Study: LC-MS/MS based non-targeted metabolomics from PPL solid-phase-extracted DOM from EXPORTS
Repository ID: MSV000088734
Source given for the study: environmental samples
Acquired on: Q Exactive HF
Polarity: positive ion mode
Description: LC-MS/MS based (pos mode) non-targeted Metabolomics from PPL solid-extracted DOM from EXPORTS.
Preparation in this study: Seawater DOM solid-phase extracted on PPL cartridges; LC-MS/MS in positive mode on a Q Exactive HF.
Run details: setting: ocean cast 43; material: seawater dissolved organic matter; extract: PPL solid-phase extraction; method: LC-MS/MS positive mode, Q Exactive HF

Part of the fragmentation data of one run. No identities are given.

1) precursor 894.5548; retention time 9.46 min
MZ | 74.0970 | 147.1857 | 183.1625 | 185.1591 | 218.2028 | 303.3240 | 401.2951 | 403.2907 | 405.2883 | 483.4336
norm. int. | 0.735 | 0.130 | 1.000 | 0.290 | 0.232 | 0.058 | 0.111 | 0.197 | 0.061 | 0.053

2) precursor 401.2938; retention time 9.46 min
MZ | 57.0706 | 74.0970 | 80.9482 | 147.1854 | 183.1625 | 217.9741 | 303.3383 | 343.1303
norm. int. | 0.025 | 1.000 | 0.043 | 0.033 | 0.130 | 0.059 | 0.021 | 0.131

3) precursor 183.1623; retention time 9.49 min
MZ | 57.0706 | 72.9378 | 74.0970 | 95.0858 | 105.0336 | 113.9639 | 118.9674 | 131.9743 | 155.9746 | 168.0939
norm. int. | 0.106 | 0.074 | 1.000 | 0.039 | 0.050 | 0.129 | 0.049 | 0.054 | 0.040 | 0.040

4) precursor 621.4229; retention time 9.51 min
MZ | 74.0970 | 147.1857 | 183.1624 | 185.1592
norm. int. | 1.000 | 0.102 | 0.535 | 0.137

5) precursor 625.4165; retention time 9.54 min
MZ | 74.0970 | 147.1856 | 183.1619 | 185.1599 | 402.3327 | 598.4974
norm. int. | 1.000 | 0.053 | 0.145 | 0.232 | 0.047 | 0.055

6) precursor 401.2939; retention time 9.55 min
MZ | 74.0971 | 80.9485 | 119.0850 | 147.1855 | 164.7975 | 183.1623 | 220.7415 | 343.1307 | 401.2883
norm. int. | 1.000 | 0.045 | 0.020 | 0.055 | 0.021 | 0.158 | 0.033 | 0.154 | 0.042

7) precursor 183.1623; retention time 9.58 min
MZ | 57.0706 | 72.9377 | 74.0970 | 81.0704 | 105.0340 | 113.9640 | 118.9679 | 131.9751 | 155.0862 | 155.9751
norm. int. | 0.115 | 0.041 | 1.000 | 0.034 | 0.051 | 0.099 | 0.053 | 0.037 | 0.032 | 0.049

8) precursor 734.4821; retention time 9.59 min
MZ | 74.0971 | 147.1856 | 183.1623 | 184.1663 | 185.1595 | 217.8756 | 303.3354 | 405.2848 | 450.3961 | 699.5059
norm. int. | 1.000 | 0.133 | 0.531 | 0.063 | 0.509 | 0.160 | 0.048 | 0.034 | 0.036 | 0.036

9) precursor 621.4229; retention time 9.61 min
MZ | 74.0971 | 147.1855 | 183.1625 | 185.1593 | 621.4151
norm. int. | 1.000 | 0.102 | 0.561 | 0.128 | 0.036

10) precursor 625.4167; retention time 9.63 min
MZ | 74.0970 | 75.1004 | 147.1863 | 183.1624 | 185.1595 | 202.9558 | 220.9277 | 309.3700 | 503.3242
norm. int. | 1.000 | 0.038 | 0.060 | 0.234 | 0.282 | 0.032 | 0.087 | 0.033 | 0.035

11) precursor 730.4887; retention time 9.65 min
MZ | 74.0970 | 147.1857 | 183.1624 | 185.1593 | 219.0923 | 292.2274 | 294.2267 | 401.2932
norm. int. | 1.000 | 0.139 | 0.856 | 0.161 | 0.023 | 0.066 | 0.020 | 0.021

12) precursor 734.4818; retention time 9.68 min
MZ | 57.0706 | 74.0970 | 75.1002 | 147.1857 | 183.1623 | 185.1592 | 225.9381 | 294.2240 | 405.2867 | 647.4368
norm. int. | 0.024 | 1.000 | 0.022 | 0.132 | 0.422 | 0.449 | 0.021 | 0.039 | 0.026 | 0.022

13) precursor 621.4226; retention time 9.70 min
MZ | 74.0970 | 147.1858 | 183.1624 | 185.1595
norm. int. | 1.000 | 0.095 | 0.516 | 0.114

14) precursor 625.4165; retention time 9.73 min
MZ | 70.9079 | 74.0971 | 129.1443 | 147.1858 | 177.1698 | 183.1623 | 185.1594 | 218.0203 | 303.3212 | 306.9156
norm. int. | 0.039 | 1.000 | 0.043 | 0.129 | 0.044 | 0.231 | 0.305 | 0.181 | 0.056 | 0.040

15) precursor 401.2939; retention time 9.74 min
MZ | 74.0970 | 147.1856 | 183.1626 | 343.1314
norm. int. | 1.000 | 0.036 | 0.114 | 0.047

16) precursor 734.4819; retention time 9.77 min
MZ | 74.0970 | 75.1001 | 79.9361 | 83.9814 | 147.1850 | 183.1624 | 185.1593 | 218.0360 | 303.3274 | 317.6833
norm. int. | 1.000 | 0.027 | 0.028 | 0.033 | 0.101 | 0.251 | 0.282 | 0.128 | 0.037 | 0.029

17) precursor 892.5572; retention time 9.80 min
MZ | 74.0970 | 147.1857 | 183.1623 | 185.1596 | 292.2299 | 294.2251 | 380.2577 | 401.2946 | 403.2911 | 687.7498
norm. int. | 0.652 | 0.151 | 1.000 | 0.127 | 0.071 | 0.040 | 0.033 | 0.244 | 0.125 | 0.035

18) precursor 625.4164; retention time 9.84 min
MZ | 74.0970 | 89.8996 | 92.0263 | 147.1858 | 167.9916 | 183.1620 | 185.1595 | 218.1709 | 227.1937 | 283.1906
norm. int. | 1.000 | 0.038 | 0.040 | 0.082 | 0.032 | 0.306 | 0.378 | 0.149 | 0.044 | 0.039

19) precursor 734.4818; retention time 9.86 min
MZ | 74.0970 | 75.1005 | 147.1856 | 183.1623 | 185.1592 | 188.0851 | 222.1940 | 258.8081 | 294.2276
norm. int. | 1.000 | 0.032 | 0.103 | 0.372 | 0.367 | 0.022 | 0.030 | 0.023 | 0.024

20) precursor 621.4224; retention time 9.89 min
MZ | 74.0970 | 147.1858 | 183.1623 | 185.1591 | 303.3286
norm. int. | 1.000 | 0.098 | 0.530 | 0.120 | 0.020

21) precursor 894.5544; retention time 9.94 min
MZ | 74.0970 | 147.1856 | 183.1623 | 185.1591 | 292.2281 | 294.2227 | 303.3268 | 324.8741 | 401.2953 | 403.2902
norm. int. | 0.902 | 0.194 | 1.000 | 0.320 | 0.061 | 0.082 | 0.047 | 0.032 | 0.145 | 0.210

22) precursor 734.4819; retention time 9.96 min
MZ | 74.0970 | 147.1851 | 183.1623 | 184.1655 | 185.1593 | 221.1244 | 294.2258 | 405.2924
norm. int. | 1.000 | 0.115 | 0.570 | 0.038 | 0.489 | 0.033 | 0.028 | 0.024

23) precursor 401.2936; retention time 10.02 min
MZ | 57.0706 | 59.8966 | 74.0971 | 82.9457 | 183.1619 | 203.1096 | 217.1441 | 217.1696 | 303.3323 | 343.1330
norm. int. | 0.056 | 0.037 | 1.000 | 0.064 | 0.123 | 0.044 | 0.124 | 0.138 | 0.061 | 0.066

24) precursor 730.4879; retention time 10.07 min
MZ | 74.0970 | 147.1857 | 183.1623 | 185.1593 | 292.2275 | 294.2250 | 403.2910
norm. int. | 1.000 | 0.147 | 0.896 | 0.183 | 0.049 | 0.026 | 0.028

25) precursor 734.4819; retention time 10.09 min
MZ | 57.0705 | 74.0970 | 75.1003 | 147.1857 | 183.1624 | 184.1665 | 185.1594 | 186.1634 | 294.2253
norm. int. | 0.022 | 1.000 | 0.044 | 0.126 | 0.509 | 0.036 | 0.545 | 0.022 | 0.046

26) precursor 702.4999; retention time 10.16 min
MZ | 62.9358 | 74.0970 | 98.9877 | 183.1626 | 218.0122 | 218.0381 | 227.2010 | 303.3164 | 371.2901 | 650.8796
norm. int. | 0.041 | 1.000 | 0.043 | 0.106 | 0.149 | 0.095 | 0.170 | 0.050 | 0.048 | 0.043

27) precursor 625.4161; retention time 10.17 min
MZ | 57.0706 | 74.0970 | 75.1004 | 147.1857 | 183.1624 | 185.1595 | 216.9055 | 303.3144 | 303.3506
norm. int. | 0.054 | 1.000 | 0.040 | 0.072 | 0.234 | 0.360 | 0.309 | 0.080 | 0.050

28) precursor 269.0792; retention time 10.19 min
MZ | 69.0705 | 81.0705 | 83.0862 | 95.0859 | 107.0861 | 109.1014 | 123.1168 | 142.9386 | 209.1332 | 269.0794
norm. int. | 0.054 | 0.036 | 0.023 | 0.038 | 0.024 | 0.049 | 0.030 | 1.000 | 0.027 | 0.439

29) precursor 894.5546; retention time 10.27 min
MZ | 74.0970 | 147.1856 | 183.1623 | 185.1592 | 292.2280 | 294.2229 | 303.3262 | 401.2947 | 403.2923 | 789.0939
norm. int. | 0.932 | 0.180 | 1.000 | 0.389 | 0.064 | 0.043 | 0.039 | 0.139 | 0.250 | 0.036

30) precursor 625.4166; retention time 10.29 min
MZ | 74.0970 | 147.0503 | 147.1857 | 183.1626 | 185.1594 | 220.2708 | 303.3115 | 311.0428 | 505.6001
norm. int. | 1.000 | 0.029 | 0.065 | 0.240 | 0.342 | 0.035 | 0.043 | 0.030 | 0.034

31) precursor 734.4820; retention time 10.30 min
MZ | 74.0970 | 75.1002 | 147.1856 | 183.1624 | 184.1652 | 185.1594 | 186.1616 | 220.0392 | 303.3235 | 403.2890
norm. int. | 1.000 | 0.026 | 0.124 | 0.538 | 0.045 | 0.535 | 0.024 | 0.057 | 0.025 | 0.026

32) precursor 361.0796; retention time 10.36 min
MZ | 210.9749 | 235.1112 | 238.1371 | 249.1269 | 264.1506 | 303.0223 | 318.0463 | 319.0518 | 346.0549 | 361.0790
norm. int. | 0.081 | 0.079 | 0.142 | 0.117 | 0.106 | 0.062 | 0.120 | 0.069 | 0.076 | 1.000

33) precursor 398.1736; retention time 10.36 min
MZ | 54.9050 | 74.0969 | 80.9482 | 217.2576 | 303.3111 | 303.3447 | 325.3447 | 336.0653 | 357.1471 | 398.1721
norm. int. | 0.039 | 0.197 | 0.048 | 0.094 | 0.045 | 0.038 | 0.036 | 0.045 | 1.000 | 0.068

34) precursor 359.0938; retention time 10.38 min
MZ | 221.1075 | 235.1230 | 236.1308 | 236.1586 | 263.1540 | 278.1782 | 301.0158 | 316.0394 | 317.0469 | 359.0938
norm. int. | 0.202 | 0.053 | 1.000 | 0.028 | 0.102 | 0.225 | 0.510 | 0.827 | 0.619 | 0.191

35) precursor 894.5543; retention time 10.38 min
MZ | 74.0971 | 147.1853 | 183.1623 | 185.1590 | 292.2272 | 294.2245 | 303.3177 | 401.2931 | 403.2908 | 405.2870
norm. int. | 0.820 | 0.178 | 1.000 | 0.340 | 0.069 | 0.071 | 0.037 | 0.152 | 0.305 | 0.074

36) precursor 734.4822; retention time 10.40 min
MZ | 74.0970 | 75.1001 | 147.1856 | 183.1623 | 184.1651 | 185.1593 | 217.9438 | 294.2252
norm. int. | 1.000 | 0.030 | 0.134 | 0.468 | 0.030 | 0.413 | 0.069 | 0.045

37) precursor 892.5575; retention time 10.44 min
MZ | 74.0970 | 147.1856 | 183.1624 | 185.1590 | 217.1759 | 292.2270 | 294.2255 | 401.2938 | 403.2904 | 708.0754
norm. int. | 0.708 | 0.134 | 1.000 | 0.107 | 0.021 | 0.064 | 0.028 | 0.188 | 0.142 | 0.021

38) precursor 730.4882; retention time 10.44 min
MZ | 74.0970 | 147.1855 | 183.1623 | 185.1594 | 292.2271 | 294.2252 | 401.2951 | 403.2939
norm. int. | 1.000 | 0.142 | 0.911 | 0.180 | 0.048 | 0.028 | 0.028 | 0.024

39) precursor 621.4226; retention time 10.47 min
MZ | 74.0970 | 147.1855 | 183.1623 | 185.1592 | 217.0671
norm. int. | 1.000 | 0.080 | 0.524 | 0.119 | 0.038

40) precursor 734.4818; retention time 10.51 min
MZ | 74.0970 | 75.1003 | 147.1856 | 183.1623 | 184.1658 | 185.1592 | 186.1627 | 218.8711 | 292.2278 | 294.2260
norm. int. | 1.000 | 0.028 | 0.157 | 0.572 | 0.023 | 0.528 | 0.025 | 0.054 | 0.028 | 0.034

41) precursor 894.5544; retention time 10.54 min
MZ | 74.0970 | 147.1858 | 183.1624 | 184.1656 | 185.1593 | 292.2288 | 294.2244 | 401.2941 | 403.2921 | 405.2888
norm. int. | 0.830 | 0.161 | 1.000 | 0.028 | 0.331 | 0.063 | 0.065 | 0.173 | 0.250 | 0.049

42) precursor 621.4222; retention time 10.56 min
MZ | 74.0970 | 147.1857 | 183.1624 | 185.1593
norm. int. | 1.000 | 0.093 | 0.497 | 0.130

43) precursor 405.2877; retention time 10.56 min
MZ | 57.0706 | 74.0971 | 147.1856 | 183.1621 | 185.1595 | 216.7996 | 216.8247 | 303.3133 | 303.3467
norm. int. | 0.032 | 1.000 | 0.044 | 0.045 | 0.088 | 0.034 | 0.103 | 0.036 | 0.021

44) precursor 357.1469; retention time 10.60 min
MZ | 221.1075 | 235.1221 | 236.1307 | 263.1550 | 278.1779 | 299.0178 | 314.0412 | 315.0489 | 342.0261 | 357.1464
norm. int. | 0.137 | 0.038 | 0.561 | 0.047 | 0.089 | 0.218 | 0.446 | 0.601 | 0.026 | 1.000

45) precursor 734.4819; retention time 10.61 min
MZ | 74.0970 | 75.1003 | 147.1855 | 183.1623 | 185.1593 | 294.2238 | 303.3320
norm. int. | 1.000 | 0.024 | 0.117 | 0.472 | 0.468 | 0.042 | 0.021

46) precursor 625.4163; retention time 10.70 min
MZ | 57.0706 | 74.0970 | 86.9025 | 105.0341 | 112.0624 | 115.0381 | 147.1861 | 183.1624 | 185.1595
norm. int. | 0.022 | 1.000 | 0.022 | 0.023 | 0.023 | 0.020 | 0.084 | 0.232 | 0.365

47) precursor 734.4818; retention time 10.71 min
MZ | 57.0707 | 74.0970 | 75.1004 | 147.1857 | 183.1623 | 184.1659 | 185.1592 | 294.2248
norm. int. | 0.024 | 1.000 | 0.033 | 0.124 | 0.486 | 0.022 | 0.435 | 0.028

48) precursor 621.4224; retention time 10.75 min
MZ | 74.0970 | 147.1855 | 183.1623 | 185.1592 | 217.7620
norm. int. | 1.000 | 0.111 | 0.565 | 0.154 | 0.021

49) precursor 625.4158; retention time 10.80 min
MZ | 57.0705 | 74.0970 | 75.1006 | 147.1854 | 171.0140 | 183.1624 | 184.1657 | 185.1594 | 216.7800 | 303.3343
norm. int. | 0.022 | 1.000 | 0.040 | 0.101 | 0.024 | 0.279 | 0.024 | 0.392 | 0.074 | 0.025

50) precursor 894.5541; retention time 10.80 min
MZ | 74.0970 | 147.1855 | 183.1623 | 184.1659 | 185.1593 | 292.2275 | 294.2243 | 401.2940 | 403.2907 | 405.2877
norm. int. | 0.868 | 0.179 | 1.000 | 0.026 | 0.330 | 0.067 | 0.068 | 0.155 | 0.208 | 0.059

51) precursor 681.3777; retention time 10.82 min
MZ | 57.0705 | 74.0970 | 75.1003 | 96.0787 | 132.0552 | 134.0522 | 183.1622 | 205.1441 | 218.1392 | 243.1186
norm. int. | 0.037 | 1.000 | 0.048 | 0.037 | 0.294 | 0.129 | 0.058 | 0.041 | 0.036 | 0.041

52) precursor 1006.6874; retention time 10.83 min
MZ | 74.0970 | 183.1625 | 185.1600 | 386.2724 | 459.3621
norm. int. | 1.000 | 0.058 | 0.028 | 0.140 | 0.210

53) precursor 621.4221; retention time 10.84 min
MZ | 74.0970 | 147.1856 | 183.1623 | 185.1592
norm. int. | 1.000 | 0.103 | 0.549 | 0.132

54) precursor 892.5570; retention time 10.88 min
MZ | 74.0970 | 147.1856 | 183.1623 | 185.1591 | 292.2273 | 303.3413 | 401.2939 | 403.2918
norm. int. | 0.750 | 0.152 | 1.000 | 0.151 | 0.073 | 0.026 | 0.236 | 0.129

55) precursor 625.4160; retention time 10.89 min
MZ | 74.0970 | 75.1003 | 147.1855 | 183.1624 | 185.1594
norm. int. | 1.000 | 0.036 | 0.107 | 0.271 | 0.344

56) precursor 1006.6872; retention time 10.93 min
MZ | 74.0970 | 183.1620 | 303.3312 | 386.2714 | 459.3612
norm. int. | 1.000 | 0.030 | 0.023 | 0.117 | 0.217

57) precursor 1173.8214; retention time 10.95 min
MZ | 303.2983 | 303.3409 | 386.2722 | 387.2763 | 388.2753 | 449.8798 | 459.3599 | 460.3654 | 525.3419 | 898.8425
norm. int. | 0.098 | 0.213 | 1.000 | 0.140 | 0.074 | 0.060 | 0.595 | 0.163 | 0.066 | 0.068

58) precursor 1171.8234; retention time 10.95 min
MZ | 98.9868 | 233.1265 | 357.1464 | 386.2719 | 459.3622 | 460.3654 | 878.1353 | 956.8093
norm. int. | 0.049 | 0.053 | 0.078 | 1.000 | 0.737 | 0.195 | 0.053 | 0.057

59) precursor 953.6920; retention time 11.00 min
MZ | 74.0970 | 217.7529 | 335.1648 | 408.2547
norm. int. | 1.000 | 0.038 | 0.103 | 0.116

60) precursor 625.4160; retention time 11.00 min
MZ | 74.0970 | 75.1004 | 87.0659 | 147.1855 | 181.8515 | 183.1628 | 185.1594
norm. int. | 1.000 | 0.030 | 0.021 | 0.086 | 0.023 | 0.204 | 0.335
